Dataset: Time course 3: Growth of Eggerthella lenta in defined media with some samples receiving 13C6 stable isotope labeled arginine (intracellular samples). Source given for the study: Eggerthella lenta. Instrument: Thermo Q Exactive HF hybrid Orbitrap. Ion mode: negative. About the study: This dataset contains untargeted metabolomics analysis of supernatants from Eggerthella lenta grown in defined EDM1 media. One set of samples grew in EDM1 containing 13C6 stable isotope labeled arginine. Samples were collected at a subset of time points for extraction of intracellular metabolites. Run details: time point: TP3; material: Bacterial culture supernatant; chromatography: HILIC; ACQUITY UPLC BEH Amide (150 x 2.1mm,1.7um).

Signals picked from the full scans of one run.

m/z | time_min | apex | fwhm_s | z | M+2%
213.8737 | 6.67 | 3.6e4 | 8 | - | -
141.0304 | 6.67 | 3.1e4 | 5 | - | -
208.8370 | 6.68 | 1.1e5 | 7 | - | -
119.9470 | 6.68 | 5.1e4 | 5 | - | -
150.8866 | 6.68 | 3.7e4 | 3 | - | -
189.8619 | 6.69 | 2.6e4 | 5 | - | -
409.6565 | 6.71 | 1.8e5 | 4 | - | -
174.8871 | 6.71 | 6.9e4 | 5 | - | -
437.6878 | 6.72 | 1.6e5 | 3 | - | -
165.8439 | 6.72 | 1.4e5 | 6 | - | -
440.6612 | 6.72 | 1.3e5 | 4 | - | -
417.6444 | 6.72 | 1.2e5 | 3 | - | -
438.6640 | 6.72 | 1.1e5 | 4 | - | -
442.6583 | 6.72 | 1.0e5 | 3 | - | -
467.7160 | 6.72 | 8.5e4 | 4 | - | -
207.8923 | 6.72 | 6.2e4 | 10 | - | -
471.7098 | 6.72 | 5.8e4 | 4 | - | -
436.6675 | 6.72 | 5.4e4 | 4 | - | -
205.8955 | 6.72 | 5.2e4 | 6 | - | -
418.6057 | 6.72 | 4.9e4 | 3 | - | -
123.8778 | 6.72 | 4.4e4 | 5 | - | -
189.8694 | 6.72 | 3.4e4 | 3 | - | -
416.6086 | 6.72 | 2.9e4 | 3 | - | -
94.9807 | 6.72 | 2.6e4 | 6 | - | -
435.6921 | 6.72 | 2.5e4 | 3 | - | -
121.9045 | 6.73 | 1.7e5 | 9 | - | -
469.7127 | 6.73 | 1.0e5 | 4 | - | -
445.6755 | 6.73 | 6.9e4 | 4 | - | -
253.7941 | 6.73 | 6.4e4 | 5 | - | -
161.9136 | 6.73 | 4.5e4 | 7 | - | -
234.8508 | 6.73 | 4.5e4 | 4 | - | -
465.7189 | 6.73 | 4.3e4 | 3 | - | -
166.8945 | 6.73 | 4.1e4 | 7 | - | -
183.8714 | 6.73 | 4.0e4 | 9 | - | -
214.8595 | 6.73 | 3.4e4 | 4 | - | -
444.6555 | 6.73 | 2.8e4 | 3 | - | -
179.3995 | 6.73 | 2.6e4 | 4 | - | -
175.9246 | 6.73 | 2.5e4 | 6 | - | -
277.7702 | 6.74 | 1.6e5 | 4 | - | -
138.8815 | 6.74 | 9.9e4 | 9 | - | -
170.8708 | 6.74 | 8.8e4 | 7 | - | -
187.8611 | 6.74 | 8.2e4 | 6 | - | -
255.7489 | 6.74 | 7.4e4 | 6 | - | -
161.9030 | 6.74 | 5.7e4 | 8 | - | -
255.7916 | 6.74 | 5.5e4 | 3 | - | -
186.8656 | 6.74 | 4.3e4 | 7 | - | -
222.8502 | 6.74 | 4.3e4 | 4 | - | -
301.7276 | 6.74 | 4.0e4 | 3 | - | -
191.8582 | 6.74 | 3.8e4 | 6 | - | -
201.9061 | 6.74 | 3.5e4 | 3 | - | -
256.8465 | 6.74 | 2.9e4 | 4 | - | -
274.7651 | 6.74 | 2.8e4 | 3 | - | -
268.8480 | 6.74 | 2.7e4 | 3 | - | -
244.8016 | 6.74 | 2.3e4 | 5 | - | -
259.8959 | 6.74 | 2.1e4 | 4 | - | -
298.8697 | 6.74 | 2.0e4 | 3 | - | -
137.8983 | 6.74 | 1.9e4 | 4 | - | -
212.0190 | 6.74 | 1.6e4 | 7 | - | -
116.0125 | 6.74 | 1.3e4 | 7 | - | -
279.7672 | 6.75 | 1.5e5 | 5 | - | -
164.8975 | 6.75 | 1.2e5 | 9 | - | -
241.7936 | 6.75 | 8.5e4 | 4 | - | -
172.8678 | 6.75 | 7.6e4 | 5 | - | -
269.8450 | 6.75 | 6.7e4 | 4 | - | -
120.9077 | 6.75 | 5.7e4 | 9 | - | -
235.8277 | 6.75 | 5.4e4 | 4 | - | -
281.7644 | 6.75 | 5.4e4 | 5 | - | -
189.8580 | 6.75 | 5.0e4 | 3 | - | -
243.7905 | 6.75 | 4.6e4 | 4 | - | -
293.7414 | 6.75 | 3.6e4 | 3 | - | -
222.8424 | 6.75 | 3.4e4 | 12 | - | -
128.8781 | 6.75 | 3.3e4 | 6 | - | -
208.8250 | 6.75 | 3.0e4 | 4 | - | -
138.8899 | 6.75 | 2.6e4 | 6 | - | -
239.8521 | 6.75 | 2.5e4 | 2 | - | -
148.9103 | 6.75 | 2.0e4 | 4 | - | -
118.4316 | 6.75 | 1.3e4 | 6 | - | -
167.8368 | 6.76 | 1.6e5 | 3 | - | -
171.8316 | 6.76 | 9.5e4 | 4 | - | -
234.8200 | 6.76 | 8.3e4 | 4 | - | -
115.9428 | 6.76 | 5.7e4 | 6 | - | -
222.8300 | 6.76 | 5.6e4 | 4 | - | -
319.8274 | 6.76 | 5.6e4 | 4 | - | -
325.8625 | 6.76 | 4.7e4 | 3 | - | -
255.8068 | 6.76 | 4.5e4 | 3 | - | -
196.8773 | 6.76 | 3.2e4 | 2 | - | -
279.8578 | 6.76 | 2.7e4 | 4 | - | -
318.8299 | 6.76 | 2.2e4 | 3 | - | -
246.8474 | 6.76 | 2.0e4 | 4 | - | -
130.9365 | 6.76 | 1.6e4 | 4 | - | -
187.0977 | 6.76 | 1.4e4 | 9 | - | -
200.8589 | 6.77 | 1.5e5 | 4 | - | -
114.9341 | 6.77 | 1.1e5 | 9 | - | -
192.9002 | 6.77 | 7.9e4 | 6 | - | -
132.8679 | 6.77 | 7.0e4 | 4 | - | -
244.8491 | 6.77 | 6.4e4 | 4 | - | -
90.9879 | 6.77 | 5.4e4 | 9 | - | -
225.8976 | 6.77 | 4.8e4 | 5 | - | -
321.9039 | 6.77 | 4.0e4 | 4 | - | -
88.0041 | 6.77 | 2.6e4 | 12 | - | -
312.8362 | 6.77 | 2.5e4 | 2 | - | -
189.9211 | 6.77 | 1.2e4 | 3 | - | -
129.9363 | 6.78 | 1.7e5 | 6 | - | -
194.9059 | 6.78 | 1.6e5 | 3 | - | -
328.8104 | 6.78 | 1.4e5 | 2 | - | -
132.9002 | 6.78 | 1.3e5 | 4 | - | -
177.9032 | 6.78 | 1.2e5 | 3 | - | -
137.8918 | 6.78 | 9.6e4 | 6 | - | -
174.9262 | 6.78 | 8.8e4 | 6 | - | -
160.9356 | 6.78 | 6.0e4 | 5 | - | -
187.9419 | 6.78 | 6.0e4 | 6 | - | -
223.9087 | 6.78 | 3.8e4 | 4 | - | -
171.9318 | 6.78 | 3.7e4 | 7 | - | -
165.0225 | 6.78 | 3.7e4 | 9 | - | -
190.8612 | 6.78 | 3.6e4 | 3 | - | -
203.1038 | 6.78 | 2.6e4 | 18 | - | -
83.9308 | 6.78 | 2.2e4 | 6 | - | -
128.9286 | 6.78 | 1.3e4 | 3 | - | -
287.0442 | 6.79 | 1.5e5 | 3 | - | -
203.0827 | 6.79 | 8.6e4 | 3 | - | -
105.9894 | 6.79 | 4.7e4 | 6 | - | -
200.8900 | 6.79 | 4.3e4 | 3 | - | -
120.9278 | 6.79 | 3.0e4 | 3 | - | -
97.9314 | 6.79 | 2.9e4 | 3 | - | -
248.0332 | 6.80 | 5.1e4 | 3 | - | -
370.8149 | 6.80 | 3.9e4 | 3 | - | -
456.7739 | 6.80 | 2.1e4 | 2 | - | -
538.7389 | 6.80 | 2.0e4 | 3 | - | -
454.7766 | 6.80 | 1.8e4 | 3 | - | -
372.8126 | 6.80 | 1.7e4 | 3 | - | -
132.9235 | 6.84 | 8.1e4 | 9 | - | -
202.9290 | 6.84 | 6.1e4 | 4 | - | -
378.2038 | 6.84 | 5.9e4 | 4 | - | -
760.6696 | 6.84 | 2.2e4 | 4 | - | -
158.9390 | 6.84 | 1.9e4 | 4 | - | -
123.0088 | 6.84 | 1.4e4 | 20 | - | -
116.0581 | 6.84 | 1.3e4 | 9 | - | -
130.9853 | 6.85 | 2.2e4 | 4 | - | -
552.7635 | 6.85 | 2.0e4 | 7 | - | -
468.8021 | 6.85 | 1.5e4 | 7 | - | -
716.6904 | 6.86 | 7.7e4 | 7 | 1 | 55
843.6311 | 6.86 | 2.8e4 | 5 | 1 | 33
129.3726 | 6.86 | 2.1e4 | 4 | - | -
128.5483 | 6.86 | 1.9e4 | 4 | - | -
384.8402 | 6.86 | 1.5e4 | 9 | - | -
132.9618 | 6.86 | 1.4e4 | 4 | - | -
632.7286 | 6.88 | 1.1e5 | 8 | 1 | 49
800.6521 | 6.88 | 6.8e4 | 6 | 1 | 71
884.6133 | 6.88 | 2.9e4 | 6 | 1 | 95
842.6320 | 6.88 | 1.9e4 | 4 | - | -
130.9293 | 6.88 | 1.8e4 | 5 | - | -
759.6699 | 6.89 | 2.5e4 | 5 | - | -
804.6487 | 6.89 | 1.3e4 | 6 | - | -
720.6868 | 6.89 | 1.2e4 | 6 | - | -
98.9069 | 6.89 | 1.2e4 | 18 | - | -
116.0122 | 6.91 | 1.3e4 | 15 | - | -
98.9392 | 6.94 | 1.3e5 | 4 | - | -
214.0488 | 6.94 | 5.8e4 | 4 | - | -
90.9882 | 6.94 | 4.6e4 | 7 | - | -
538.7382 | 6.94 | 2.2e4 | 5 | - | -
406.7689 | 6.94 | 1.7e4 | 7 | - | -
117.0436 | 6.94 | 1.4e4 | 6 | - | -
200.0930 | 6.94 | 1.2e4 | 13 | - | -
406.1047 | 6.95 | 1.2e5 | 3 | - | -
186.0228 | 6.95 | 1.1e5 | 4 | - | -
213.0100 | 6.95 | 6.6e4 | 4 | - | -
275.0100 | 6.95 | 2.8e4 | 4 | - | -
120.9278 | 6.95 | 2.6e4 | 9 | - | -
231.0124 | 6.95 | 2.3e4 | 4 | - | -
321.0155 | 6.95 | 2.1e4 | 4 | - | -
293.1763 | 6.95 | 1.9e4 | 20 | - | -
490.7307 | 6.95 | 1.7e4 | 7 | - | -
540.7363 | 6.95 | 1.7e4 | 7 | - | -
313.8729 | 6.95 | 1.3e4 | 7 | - | -
622.6997 | 6.95 | 1.3e4 | 6 | - | -
128.0631 | 6.95 | 1.2e4 | 7 | - | -
89.0245 | 6.96 | 1.6e5 | 84 | - | -
91.0201 | 6.96 | 5.0e4 | 9 | - | -
165.0225 | 6.96 | 4.6e4 | 5 | - | -
372.8127 | 6.96 | 2.2e4 | 7 | - | -
454.7764 | 6.96 | 2.1e4 | 7 | - | -
132.0124 | 6.96 | 1.7e4 | 13 | - | -
370.8151 | 6.97 | 4.1e4 | 6 | - | -
288.8511 | 6.97 | 2.4e4 | 6 | - | -
280.9085 | 6.97 | 2.2e4 | 12 | - | -
100.9369 | 6.97 | 1.5e4 | 5 | - | -
158.0460 | 6.97 | 1.2e4 | 8 | - | -
397.8341 | 6.97 | 1.2e4 | 8 | - | -
137.0244 | 6.97 | 1.1e4 | 17 | - | -
118.9307 | 6.99 | 7.7e4 | 9 | - | -
358.8515 | 6.99 | 4.7e4 | 10 | - | -
286.8538 | 6.99 | 4.2e4 | 7 | - | -
276.0179 | 6.99 | 3.7e4 | 6 | - | -
442.8130 | 6.99 | 3.1e4 | 9 | - | -
368.8129 | 6.99 | 2.4e4 | 9 | - | -
228.8850 | 6.99 | 1.4e4 | 9 | - | -
445.9414 | 6.99 | 1.4e4 | 5 | - | -
448.8317 | 6.99 | 1.3e4 | 7 | - | -
145.9497 | 7.00 | 6.9e4 | 9 | - | -
444.8125 | 7.00 | 1.6e4 | 8 | - | -
